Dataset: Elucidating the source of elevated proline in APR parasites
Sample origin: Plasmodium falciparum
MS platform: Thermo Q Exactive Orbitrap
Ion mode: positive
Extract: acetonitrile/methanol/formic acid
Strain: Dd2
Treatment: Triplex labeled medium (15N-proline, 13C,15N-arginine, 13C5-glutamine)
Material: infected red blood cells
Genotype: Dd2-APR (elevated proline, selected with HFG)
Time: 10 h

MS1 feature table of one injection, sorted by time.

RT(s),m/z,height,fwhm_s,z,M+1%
452,544.317,2.9e5,3,1,30
452,446.762,2.5e5,9,-,-
452,77.038,2.3e5,5,-,-
452,73.047,2.2e5,4,-,-
452,312.827,1.9e5,8,-,-
452,263.944,1.8e5,2,-,-
452,280.840,1.3e6,4,-,-
452,192.911,2.9e5,5,-,-
452,386.783,2.8e5,4,-,-
452,416.773,2.1e5,4,-,-
452,334.809,1.9e5,5,-,-
452,302.822,1.8e5,4,-,-
452,292.819,2.2e5,8,-,-
452,364.801,1.1e6,5,-,-
452,310.829,8.5e5,8,-,-
452,348.785,7.0e5,5,-,-
452,454.729,4.9e5,4,-,-
452,318.795,3.4e5,5,-,-
452,532.724,3.3e5,3,-,-
452,486.718,2.3e5,4,-,-
452,450.761,2.2e5,4,-,-
452,432.747,2.2e5,4,-,-
452,404.755,2.0e5,3,-,-
453,526.758,6.7e5,3,-,-
453,448.762,6.6e5,4,-,-
453,358.835,6.0e5,4,-,-
453,464.737,5.2e5,3,-,-
453,402.757,5.1e5,3,-,-
453,460.768,4.1e5,3,-,-
453,554.664,3.5e5,3,-,-
453,294.844,3.4e5,3,-,-
453,538.690,3.0e5,4,-,-
453,388.739,2.9e5,4,-,-
453,510.785,2.9e5,4,-,-
453,616.686,2.8e5,3,-,-
453,466.735,2.3e5,3,-,-
453,472.701,2.1e5,3,-,-
453,610.720,1.9e5,3,-,-
453,176.894,1.3e6,7,-,-
453,442.797,7.6e5,3,-,-
453,298.812,6.5e5,3,-,-
453,418.731,5.1e5,3,-,-
453,374.809,5.0e5,3,-,-
453,216.848,3.9e5,5,-,-
453,366.799,3.9e5,4,-,-
453,528.757,2.9e5,3,-,-
453,250.808,2.4e5,3,-,-
453,376.807,2.1e5,3,-,-
453,622.652,2.0e5,4,-,-
453,126.921,1.9e5,4,-,-
453,542.732,9.0e5,3,1,8
453,386.741,6.8e5,5,-,-
453,532.317,6.8e5,6,1,27
453,470.703,4.6e5,4,-,-
453,112.896,4.2e5,5,-,-
453,548.698,3.6e5,3,-,-
453,426.823,2.9e5,4,-,-
453,632.660,2.8e5,3,-,-
453,444.795,2.7e5,4,-,-
453,334.769,2.6e5,3,-,-
453,350.783,2.6e5,4,-,-
453,420.729,2.4e5,3,-,-
453,634.658,2.2e5,2,-,-
453,210.883,2.1e5,4,-,-
453,360.833,2.1e5,3,-,-
453,494.361,2.0e5,6,-,-
454,458.771,1.0e6,3,1,5
454,352.817,3.8e5,3,-,-
454,252.046,2.9e5,6,-,-
454,550.697,1.8e5,3,-,-
454,152.074,2.4e5,1,-,-
454,434.868,1.9e5,4,-,-
455,352.905,4.3e5,4,-,-
455,268.855,3.7e5,3,-,-
455,424.860,2.8e5,4,-,-
455,508.822,2.3e5,4,-,-
455,110.020,1.2e6,2,-,-
455,195.978,1.1e6,5,1,5
455,98.512,8.6e5,2,-,-
455,113.964,7.5e5,2,-,-
455,154.990,5.3e5,2,-,-
455,364.922,3.0e5,4,-,-
455,111.020,2.3e5,2,-,-
455,350.907,1.5e6,3,-,-
455,560.312,1.4e6,5,1,32
455,552.263,1.1e6,5,1,28
455,334.933,9.5e5,4,-,-
455,261.929,8.4e5,3,1,8
455,268.943,8.4e5,3,-,-
455,230.988,7.9e5,3,-,-
455,522.357,3.8e5,9,1,31
455,345.890,3.5e5,3,-,-
455,120.066,3.2e5,7,-,-
455,514.307,3.0e5,6,1,28
455,252.969,2.6e5,4,-,-
455,644.274,2.4e5,4,-,-
455,336.931,2.3e5,3,-,-
455,404.876,2.2e5,3,-,-
455,329.916,2.1e5,5,-,-
455,223.973,1.1e6,3,-,-
455,88.058,1.1e6,4,-,-
455,402.878,6.3e5,3,-,-
455,386.904,4.6e5,4,-,-
455,102.055,4.3e5,5,-,-
455,152.074,4.3e5,3,-,-
455,207.999,3.7e5,4,-,-
455,440.834,3.1e5,3,-,-
455,582.297,1.9e5,7,-,-
455,225.971,1.9e5,3,-,-
455,227.986,1.8e5,4,-,-
456,245.955,3.7e5,4,-,-
456,348.948,2.7e5,3,-,-
456,418.894,2.3e5,3,-,-
456,134.064,2.2e5,4,-,-
456,130.050,1.3e6,4,-,-
456,318.959,3.0e5,4,-,-
456,84.044,2.7e5,7,-,-
456,502.856,1.8e5,4,-,-
456,104.107,1.0e6,9,-,-
456,234.997,2.7e5,6,-,-
456,602.263,6.1e5,4,1,31
457,480.346,1.2e6,4,1,27
457,197.041,1.9e5,9,-,-
458,77.038,2.1e5,3,-,-
458,524.372,5.8e5,5,1,29
458,558.297,5.0e5,4,1,28
458,530.302,2.8e5,4,1,29
458,646.290,2.3e5,4,1,33
458,181.962,1.3e6,4,1,4
458,98.512,7.4e5,3,-,-
458,165.988,2.3e5,4,-,-
458,89.507,2.0e5,3,-,-
459,106.050,5.4e5,4,-,-
459,77.038,2.5e5,2,-,-
459,516.286,3.0e5,4,1,26
459,538.247,1.2e6,5,1,24
459,500.291,3.8e5,5,1,29
459,188.069,3.0e5,5,-,-
460,588.248,2.1e5,3,1,41
460,150.113,8.9e5,7,-,-
460,164.128,4.2e5,22,1,10
460,293.054,2.6e5,3,1,18
461,467.333,3.6e5,5,-,-
461,133.050,2.4e5,4,-,-
461,524.231,2.2e5,3,-,-
461,142.948,6.6e5,4,-,-
462,466.330,1.2e6,5,-,-
462,77.038,2.4e5,1,-,-
462,146.981,7.6e5,6,-,-
462,141.959,1.4e6,4,1,3
462,142.948,8.3e5,1,-,-
462,159.969,7.9e5,15,-,-
463,74.096,2.8e5,13,-,-
464,184.091,5.4e5,5,1,10
464,118.065,9.4e5,16,1,11
464,414.814,2.8e5,9,-,-
464,159.031,2.6e5,34,-,-
465,246.170,5.5e5,5,1,13
465,278.881,4.4e5,10,-,-
465,452.314,3.7e5,5,1,26
465,510.393,1.3e6,4,1,27
465,110.020,1.2e6,4,-,-
465,548.349,3.8e5,4,1,26
465,184.986,3.7e5,15,-,-
465,234.957,2.4e5,13,-,-
465,180.990,2.1e5,15,-,-
465,111.020,2.1e5,9,-,-
466,496.341,8.9e5,5,1,29
466,146.981,7.8e5,6,1,4
466,287.889,4.6e5,10,1,7
466,328.916,4.2e5,11,-,-
466,121.966,2.2e5,11,-,-
466,141.984,1.9e5,17,-,-
466,534.297,3.6e5,4,1,27
466,294.038,2.4e5,3,1,11
466,532.375,2.3e5,4,1,28
466,142.948,1.1e6,7,-,-
466,266.152,2.2e5,12,-,-
467,86.909,2.0e5,5,-,-
467,90.055,1.2e6,5,-,-
467,84.911,5.0e5,4,-,-
467,398.840,3.2e5,7,-,-
467,210.059,1.8e5,31,-,-
467,138.996,7.4e5,17,-,-
467,305.900,4.3e5,8,-,-
468,300.863,2.0e5,8,-,-
468,164.930,7.0e5,7,-,-
468,262.907,4.3e5,6,-,-
468,382.866,2.3e5,5,-,-
468,546.333,2.5e5,4,1,32
468,124.040,1.9e5,8,-,-
468,530.359,1.8e5,4,1,40
469,508.377,1.3e6,5,1,31
469,118.065,1.0e6,4,-,-
469,233.036,9.7e5,2,1,4
469,217.062,2.2e5,3,-,-
469,419.003,2.4e5,2,-,-
469,497.380,1.8e5,2,-,-
470,99.091,1.9e5,1,-,-
470,470.132,1.9e5,9,1,43
